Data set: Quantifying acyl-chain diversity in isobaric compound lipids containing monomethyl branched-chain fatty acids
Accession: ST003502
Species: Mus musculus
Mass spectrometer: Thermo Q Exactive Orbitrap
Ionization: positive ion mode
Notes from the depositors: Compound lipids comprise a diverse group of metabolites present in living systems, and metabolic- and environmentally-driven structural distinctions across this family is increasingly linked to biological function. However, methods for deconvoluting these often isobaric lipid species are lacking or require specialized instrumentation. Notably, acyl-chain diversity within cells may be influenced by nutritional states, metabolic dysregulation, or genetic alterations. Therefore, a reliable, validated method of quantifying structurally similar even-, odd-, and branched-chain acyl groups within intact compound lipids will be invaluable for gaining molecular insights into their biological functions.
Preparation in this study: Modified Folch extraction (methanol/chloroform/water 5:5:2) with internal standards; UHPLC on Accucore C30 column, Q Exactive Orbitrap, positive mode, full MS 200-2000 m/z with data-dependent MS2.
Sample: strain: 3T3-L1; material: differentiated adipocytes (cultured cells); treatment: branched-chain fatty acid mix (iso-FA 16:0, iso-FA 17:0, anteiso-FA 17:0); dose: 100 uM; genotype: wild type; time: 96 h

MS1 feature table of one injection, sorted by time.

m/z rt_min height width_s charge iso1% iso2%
808.7385 28.76 1.3e6 4 1 59 -
810.7537 28.76 9.8e5 4 1 54 16
806.7232 28.76 6.4e5 4 - - -
890.8161 28.76 6.1e5 4 1 59 -
892.8304 28.76 5.3e5 4 1 60 -
874.7853 28.76 5.1e5 4 1 70 -
847.7576 28.76 5.0e5 4 - - -
795.7267 28.76 4.8e5 4 - - -
904.8314 28.76 4.0e5 4 1 62 -
860.7701 28.76 3.6e5 4 - - -
797.7418 28.76 3.4e5 4 1 29 -
920.8616 28.76 3.3e5 4 1 62 -
862.7856 28.77 1.5e6 4 1 61 -
878.8144 28.77 9.2e5 4 1 57 -
906.8460 28.77 4.0e5 4 1 59 -
821.7420 28.79 1.4e6 4 - - -
794.7227 28.79 9.0e5 4 - - -
846.7541 28.79 8.7e5 4 - - -
818.7231 28.79 7.7e5 4 1 57 -
910.8705 28.79 5.6e5 9 - - -
792.7067 28.79 5.1e5 4 1 52 -
832.7388 28.79 4.4e5 4 - - -
807.7264 28.79 3.8e5 4 - - -
908.8638 28.82 2.7e6 9 1 61 -
913.8196 28.82 3.5e5 8 1 57 22
976.9201 28.82 3.3e5 23 - - -
974.9109 28.83 9.1e5 9 - - -
369.3513 28.86 1.9e6 6 1 30 5
888.8526 28.86 5.6e5 7 1 79 33
852.8382 28.91 4.1e5 8 1 61 19
948.8950 28.94 1.3e6 25 1 70 26
834.8265 28.95 1.1e6 7 1 56 19
824.7684 28.97 3.4e6 2 1 45 14
834.7549 28.97 2.8e6 2 1 56 -
808.7387 28.97 2.3e6 4 1 56 -
864.8005 28.97 2.3e6 6 1 55 23
862.7855 28.97 2.1e6 4 1 57 -
876.8011 28.97 1.9e6 4 1 60 -
794.7229 28.97 1.6e6 2 1 55 -
818.7231 28.97 1.6e6 2 1 49 -
846.7541 28.97 1.6e6 2 1 61 -
810.7534 28.97 1.3e6 4 1 57 17
806.7233 28.97 1.3e6 3 1 58 -
878.8153 28.97 1.3e6 6 1 57 -
792.7074 28.97 1.0e6 2 1 53 -
796.7379 28.97 9.8e5 4 1 49 14
874.7862 28.97 9.0e5 4 1 73 -
890.8168 28.97 8.5e5 4 1 68 -
892.8305 28.97 7.1e5 3 1 51 -
832.7392 28.97 6.5e5 2 1 57 -
904.8313 28.97 5.8e5 4 1 61 -
860.7702 28.97 5.7e5 4 1 60 -
906.8468 28.97 5.3e5 6 - - -
780.7073 28.97 4.6e5 2 1 53 -
549.4880 28.97 3.8e5 7 1 46 -
827.7095 28.97 3.8e5 6 1 49 -
825.6949 28.97 3.7e5 3 1 52 -
902.8169 28.97 3.6e5 2 1 63 -
782.7223 28.97 3.2e5 4 1 47 -
888.8010 28.97 3.1e5 7 1 81 -
732.5524 28.97 3.0e5 6 1 37 -
922.8788 29.01 6.6e5 10 1 58 23
918.8855 29.03 3.6e5 11 - - -
369.3512 29.08 6.4e5 7 - - -
928.9184 29.08 3.2e5 8 1 74 25
892.8693 29.18 6.0e5 13 1 60 23
988.9264 29.23 8.8e5 10 1 69 26
922.8792 29.27 8.2e5 8 1 62 -
808.7383 29.33 3.3e6 2 1 53 -
862.7851 29.33 3.2e6 2 1 55 -
864.7999 29.33 3.0e6 2 1 55 29
876.8006 29.33 2.7e6 2 1 58 -
818.7231 29.33 2.3e6 2 1 57 -
794.7224 29.33 2.3e6 2 1 52 -
846.7542 29.33 2.2e6 2 1 63 -
810.7533 29.33 2.1e6 2 1 49 10
806.7232 29.33 2.0e6 2 1 56 -
878.8152 29.33 1.8e6 2 1 60 -
792.7070 29.33 1.5e6 2 1 57 -
796.7376 29.33 1.5e6 2 1 48 -
874.7850 29.33 1.4e6 2 1 60 -
890.8167 29.33 1.1e6 2 1 58 -
892.8306 29.33 9.5e5 2 1 56 -
832.7387 29.33 8.9e5 2 1 67 -
860.7698 29.33 8.4e5 2 1 60 -
904.8321 29.33 8.0e5 2 1 53 -
906.8457 29.33 6.9e5 2 1 67 -
780.7070 29.33 6.2e5 2 1 50 -
920.8608 29.33 5.5e5 2 1 48 -
732.5521 29.33 5.5e5 2 - - -
902.8162 29.33 5.2e5 2 1 62 -
888.8002 29.33 4.8e5 3 - - -
766.6913 29.33 4.4e5 3 - - -
549.4884 29.33 4.4e5 2 1 46 -
918.8466 29.33 4.2e5 2 1 70 -
551.5032 29.33 4.1e5 2 - - -
827.7091 29.33 4.1e5 2 1 48 -
782.7223 29.33 3.8e5 2 1 53 -
932.8617 29.33 3.6e5 2 - - -
853.7250 29.33 3.5e5 2 - - -
577.5189 29.33 3.5e5 2 - - -
746.5676 29.33 3.3e5 2 - - -
825.6947 29.33 3.2e5 2 1 60 -
866.8533 29.34 5.7e5 8 1 65 -
593.5868 29.36 4.0e5 8 1 53 -
822.7541 29.38 2.5e6 2 1 48 -
836.7699 29.38 1.7e6 2 - - -
834.7544 29.38 1.2e6 2 - - -
851.7892 29.38 1.1e6 2 - - -
821.7422 29.38 9.2e5 2 - - -
862.7860 29.38 8.6e5 3 - - -
794.7229 29.38 6.3e5 2 1 48 -
846.7546 29.38 6.0e5 2 1 49 -
810.7536 29.38 5.8e5 3 - - -
806.7234 29.38 5.4e5 3 - - -
809.7425 29.38 5.1e5 2 - - -
792.7074 29.38 3.5e5 2 - - -
819.7268 29.38 3.2e5 3 - - -
834.7543 29.44 1.3e6 2 - - -
851.7888 29.44 1.2e6 2 - - -
849.7732 29.44 1.2e6 2 - - -
864.8004 29.44 1.1e6 2 - - -
821.7421 29.44 1.1e6 2 - - -
808.7384 29.44 1.0e6 2 1 54 -
876.8010 29.44 9.4e5 2 - - -
838.7838 29.44 8.2e5 2 - - -
810.7539 29.44 6.6e5 2 1 53 -
846.7540 29.44 6.5e5 2 - - -
863.7888 29.44 6.5e5 2 - - -
796.7374 29.44 5.2e5 2 1 48 -
819.7261 29.44 4.0e5 2 - - -
879.8194 29.44 3.8e5 2 - - -
832.7385 29.44 3.3e5 2 - - -
853.8029 29.44 3.0e5 2 - - -
936.8948 29.45 4.6e5 8 1 73 29
850.7849 29.50 1.9e6 5 - - -
820.7385 29.50 1.8e6 5 - - -
848.7697 29.50 1.6e6 5 - - -
824.7686 29.50 1.4e6 5 - - -
823.7576 29.50 1.2e6 5 - - -
835.7576 29.50 6.2e5 5 - - -
846.7541 29.50 5.3e5 4 - - -
865.8043 29.50 4.9e5 5 1 50 -
878.8159 29.50 4.9e5 5 - - -
877.8043 29.50 4.7e5 5 - - -
890.8169 29.50 4.1e5 5 - - -
874.7857 29.50 3.8e5 5 - - -
839.7882 29.50 3.8e5 5 - - -
811.7574 29.50 3.4e5 5 1 22 -
795.7263 29.50 3.1e5 5 - - -
892.8313 29.50 3.0e5 6 - - -
962.9109 29.52 2.2e6 9 1 68 -
964.9175 29.55 5.3e5 11 - - -
818.7229 29.58 7.9e5 1 - - -
806.7235 29.58 6.7e5 1 - - -
792.7069 29.58 4.7e5 1 1 57 -
847.7574 29.58 4.7e5 1 - - -
822.7539 29.62 2.2e6 5 - - -
836.7691 29.62 1.5e6 5 1 60 -
834.7542 29.62 1.0e6 5 - - -
849.7731 29.62 9.4e5 5 - - -
821.7418 29.62 8.7e5 4 - - -
862.7857 29.62 7.5e5 5 1 67 -
825.7727 29.62 5.9e5 5 - - -
794.7222 29.62 5.4e5 5 - - -
806.7230 29.62 5.0e5 5 - - -
847.7571 29.62 3.4e5 5 - - -
819.7266 29.62 3.2e5 4 - - -
976.9259 29.71 4.6e5 11 1 75 35
822.7537 29.72 2.8e6 2 1 57 -
850.7845 29.72 2.3e6 2 1 55 29
836.7693 29.72 2.0e6 2 1 52 -
848.7696 29.72 2.0e6 2 1 56 -
820.7385 29.72 1.9e6 2 1 60 -
824.7684 29.72 1.6e6 2 1 50 15
936.8951 29.72 1.6e6 8 1 67 23
834.7540 29.72 1.3e6 2 1 60 -
864.8005 29.72 1.1e6 2 1 52 28
808.7383 29.72 1.1e6 2 1 57 -
862.7856 29.72 9.5e5 2 1 62 -
876.8008 29.72 9.0e5 2 1 64 -
846.7540 29.72 7.4e5 2 1 55 -
810.7532 29.72 7.0e5 2 1 49 -
878.8157 29.72 7.0e5 2 1 51 -
818.7230 29.72 6.8e5 2 1 56 -
794.7222 29.72 6.2e5 2 1 69 -
806.7227 29.72 6.0e5 2 1 56 -
796.7375 29.72 4.8e5 2 1 46 -
890.8167 29.72 4.6e5 2 1 50 -
874.7855 29.72 4.5e5 2 1 62 -
792.7069 29.72 4.3e5 2 1 59 -
892.8310 29.72 4.2e5 2 1 63 -
832.7387 29.72 3.3e5 2 1 61 -
862.8576 29.86 8.9e5 8 1 60 -
950.9098 29.86 4.1e5 8 1 83 27
822.7537 30.07 2.6e6 3 1 49 -
820.7383 30.07 1.9e6 3 1 53 -
850.7846 30.07 1.9e6 3 1 55 30
848.7693 30.07 1.7e6 3 1 60 -
836.7692 30.07 1.5e6 3 1 63 -
824.7682 30.07 1.4e6 3 1 46 15
834.7540 30.07 1.3e6 3 1 52 -
808.7382 30.07 9.2e5 3 1 58 -
864.8000 30.07 8.4e5 3 1 56 29
862.7854 30.07 8.3e5 3 1 57 -
876.8007 30.07 7.9e5 3 1 59 -
846.7539 30.07 7.0e5 3 1 52 -
794.7226 30.07 6.4e5 3 1 58 -
810.7533 30.07 5.9e5 3 1 53 -
818.7227 30.07 5.7e5 3 1 60 -
878.8152 30.07 5.7e5 3 1 57 -
806.7224 30.07 5.3e5 3 1 58 -
874.7857 30.07 4.2e5 3 1 58 -
792.7069 30.07 3.9e5 3 - - -
890.8162 30.07 3.7e5 3 1 60 -
950.9104 30.15 4.5e5 8 - - -
820.7382 30.21 3.7e6 2 1 56 -
850.7844 30.21 3.4e6 2 1 57 27
848.7694 30.21 3.2e6 2 1 59 -
836.7690 30.21 3.1e6 2 1 52 -
824.7682 30.21 2.5e6 2 1 50 15
834.7541 30.21 2.3e6 2 1 54 -
808.7382 30.21 1.7e6 2 1 58 -
862.7853 30.21 1.6e6 2 1 58 -
864.7998 30.21 1.6e6 2 1 55 28
876.8006 30.21 1.5e6 2 1 54 -
794.7224 30.21 1.3e6 2 1 59 -
818.7231 30.21 1.3e6 2 1 60 -
846.7539 30.21 1.2e6 2 1 62 -
806.7230 30.21 1.1e6 2 1 54 -
878.8150 30.21 1.0e6 2 1 52 29
810.7532 30.21 1.0e6 2 1 51 15
792.7070 30.21 8.3e5 2 1 54 -
874.7851 30.21 7.6e5 2 1 70 -
796.7369 30.21 6.8e5 2 1 51 -
890.8163 30.21 6.0e5 2 1 72 -
832.7384 30.21 5.6e5 2 1 56 -
892.8311 30.21 5.3e5 2 1 67 -
860.7696 30.21 5.1e5 2 1 52 -
906.8466 30.21 4.7e5 2 1 52 -
904.8321 30.21 3.9e5 2 1 58 -
780.7069 30.21 3.5e5 2 1 54 -
549.4875 30.21 3.0e5 2 1 34 -
822.7538 30.34 1.7e6 5 - - -
825.7729 30.34 5.2e5 5 - - -
818.7229 30.34 4.0e5 5 1 57 -
839.7880 30.34 3.0e5 5 - - -
990.9421 30.39 5.8e5 9 1 79 28
822.7536 30.49 2.1e6 2 1 56 -
850.7847 30.49 1.7e6 2 1 59 -
820.7384 30.49 1.6e6 2 1 56 -
836.7692 30.49 1.5e6 2 1 53 -
848.7694 30.49 1.4e6 2 1 65 -
824.7685 30.49 1.2e6 2 - - -
834.7541 30.49 1.0e6 2 1 61 -
862.7853 30.49 8.0e5 2 1 58 -
808.7383 30.49 7.5e5 2 1 57 -
864.8001 30.49 7.4e5 2 1 55 -
876.8010 30.49 7.4e5 2 1 60 -
838.7828 30.49 6.9e5 2 - - -
794.7227 30.49 5.6e5 2 1 51 -
818.7228 30.49 5.5e5 2 1 56 -
846.7539 30.49 5.4e5 3 1 75 -
810.7534 30.49 5.0e5 2 1 55 -
806.7228 30.49 4.8e5 2 1 56 -
878.8153 30.49 4.7e5 2 1 55 -
792.7067 30.49 3.4e5 2 1 50 -
890.8166 30.49 3.2e5 2 1 65 -
839.7878 30.53 3.2e5 2 - - -
852.7967 30.59 4.9e5 2 - - -
865.8041 30.59 4.5e5 2 1 51 -
818.7231 30.59 3.8e5 2 - - -
877.8045 30.59 3.7e5 2 - - -
1331.2498 30.59 3.1e5 7 1 102 49
822.7540 30.64 1.3e6 3 1 51 -
850.7850 30.64 1.1e6 3 1 59 -
820.7387 30.64 9.3e5 3 - - -
848.7698 30.64 9.1e5 3 1 59 -
836.7696 30.64 8.8e5 3 1 61 -
834.7542 30.64 6.6e5 3 1 53 -
864.8008 30.64 5.5e5 3 1 51 -
862.7854 30.64 4.5e5 3 - - -
964.9267 30.64 4.5e5 8 1 70 -
794.7230 30.64 3.6e5 3 - - -
806.7234 30.64 3.0e5 3 - - -
821.7420 30.75 7.1e5 3 - - -
818.7229 30.75 4.4e5 2 - - -
809.7421 30.75 3.5e5 4 - - -
863.7884 30.75 3.1e5 4 - - -
822.7540 30.84 3.0e6 2 1 51 -
820.7385 30.84 2.2e6 2 1 56 -
850.7848 30.84 2.0e6 2 1 56 -
836.7694 30.84 2.0e6 2 1 54 -
848.7698 30.84 1.9e6 2 1 60 -
824.7687 30.84 1.4e6 2 1 55 16
834.7544 30.84 1.3e6 2 1 61 -
864.8003 30.84 1.0e6 2 1 50 25
808.7384 30.84 1.0e6 2 1 58 -
862.7855 30.84 8.7e5 2 1 62 -
876.8012 30.84 8.2e5 2 1 58 -
794.7227 30.84 8.0e5 2 1 53 -
846.7543 30.84 7.9e5 2 1 62 -
806.7228 30.84 6.8e5 2 1 50 -
818.7231 30.84 6.7e5 2 1 58 -
878.8152 30.84 6.4e5 2 1 60 -
810.7530 30.84 6.2e5 2 1 57 22
792.7074 30.84 4.9e5 2 1 55 -
796.7379 30.84 4.7e5 2 1 53 -
874.7857 30.84 4.3e5 2 1 76 -
890.8179 30.84 4.2e5 2 1 62 -
892.8323 30.84 3.5e5 2 1 65 -
832.7384 30.84 3.3e5 2 1 64 -
906.8470 30.84 3.1e5 2 1 51 -
822.7538 31.15 3.3e6 1 1 50 -
850.7849 31.15 2.6e6 1 1 55 -
836.7694 31.15 2.2e6 1 1 59 -
848.7696 31.15 2.1e6 1 1 60 -
820.7384 31.15 2.1e6 1 1 59 -
824.7688 31.15 1.8e6 1 1 49 16
834.7540 31.15 1.3e6 1 1 55 -
864.8001 31.15 1.3e6 1 1 55 -
808.7384 31.15 1.1e6 1 1 52 -
862.7854 31.15 1.1e6 1 1 55 -
876.8012 31.15 9.6e5 1 1 59 -
794.7224 31.15 7.9e5 1 1 47 -
878.8156 31.15 7.7e5 1 1 53 -
810.7535 31.15 7.4e5 1 1 55 14
846.7540 31.15 7.2e5 1 1 57 -
818.7231 31.15 6.7e5 1 1 70 -
806.7234 31.15 6.3e5 1 1 52 -
796.7381 31.15 5.6e5 1 1 50 -
874.7860 31.15 5.0e5 1 1 56 -
890.8168 31.15 4.9e5 1 1 68 -
792.7074 31.15 4.4e5 1 1 55 -
892.8311 31.15 4.2e5 1 1 60 -
906.8473 31.15 3.7e5 1 1 57 -
832.7387 31.15 3.6e5 1 1 52 -
904.8318 31.15 3.3e5 1 1 66 -
810.7533 31.26 4.4e5 3 1 58 14
878.8156 31.26 3.7e5 3 1 60 -
822.7539 31.28 1.9e6 3 1 55 -
850.7848 31.28 1.5e6 3 1 54 24
820.7385 31.28 1.4e6 3 1 56 -
836.7693 31.28 1.3e6 3 1 51 -
848.7696 31.28 1.3e6 3 1 59 -
824.7688 31.28 1.2e6 3 1 46 14
834.7541 31.28 8.0e5 3 1 59 -
864.8004 31.28 7.5e5 3 1 54 27
808.7383 31.28 7.0e5 3 1 53 -
862.7856 31.28 6.7e5 3 1 54 -
876.8010 31.28 5.8e5 3 1 62 -
846.7542 31.28 4.9e5 3 1 54 -
794.7224 31.28 4.8e5 3 1 65 -
818.7227 31.28 4.4e5 3 1 65 -
806.7231 31.28 3.9e5 3 - - -
792.7071 31.28 3.1e5 3 1 47 -
796.7378 31.28 3.0e5 3 1 56 -
851.7887 31.52 6.8e5 3 - - -
864.8003 31.52 6.0e5 3 - - -
838.7841 31.52 5.0e5 3 1 53 16
863.7883 31.52 3.3e5 3 - - -
824.7688 31.78 1.2e6 1 - - -
823.7578 31.78 9.9e5 1 - - -
851.7887 31.78 8.8e5 1 1 56 -
821.7417 31.78 7.2e5 1 - - -
838.7830 31.78 6.5e5 1 1 50 -
810.7538 31.78 4.6e5 1 - - -
835.7575 31.78 4.4e5 1 - - -
865.8049 31.78 4.1e5 1 1 60 -
877.8039 31.78 4.1e5 1 - - -
863.7886 31.78 4.1e5 1 - - -
818.7227 31.78 3.9e5 1 - - -
890.8165 31.78 3.1e5 1 - - -
820.7384 31.85 1.1e6 2 - - -
806.7227 31.85 3.1e5 2 1 54 -
818.7231 31.85 3.1e5 4 1 66 -
822.7539 31.91 2.0e6 1 1 60 -
850.7845 31.91 1.8e6 1 1 56 -
836.7693 31.91 1.5e6 1 1 60 -
848.7695 31.91 1.4e6 1 1 61 -
824.7689 31.91 1.3e6 1 1 47 15
834.7538 31.91 9.2e5 1 1 52 -
864.8001 31.91 8.8e5 1 1 66 29
821.7417 31.91 7.8e5 1 - - -
808.7380 31.91 7.7e5 1 1 45 -
862.7856 31.91 7.6e5 1 1 58 -
876.8005 31.91 6.7e5 1 1 72 -
810.7533 31.91 5.7e5 1 1 47 -
878.8154 31.91 5.5e5 1 1 65 -
794.7226 31.91 5.1e5 1 1 53 -
846.7537 31.91 4.6e5 1 1 61 -
796.7381 31.91 3.4e5 1 - - -
890.8163 31.91 3.2e5 1 1 63 -
892.8317 31.91 3.1e5 1 1 66 -
874.7853 31.91 3.1e5 1 1 65 -
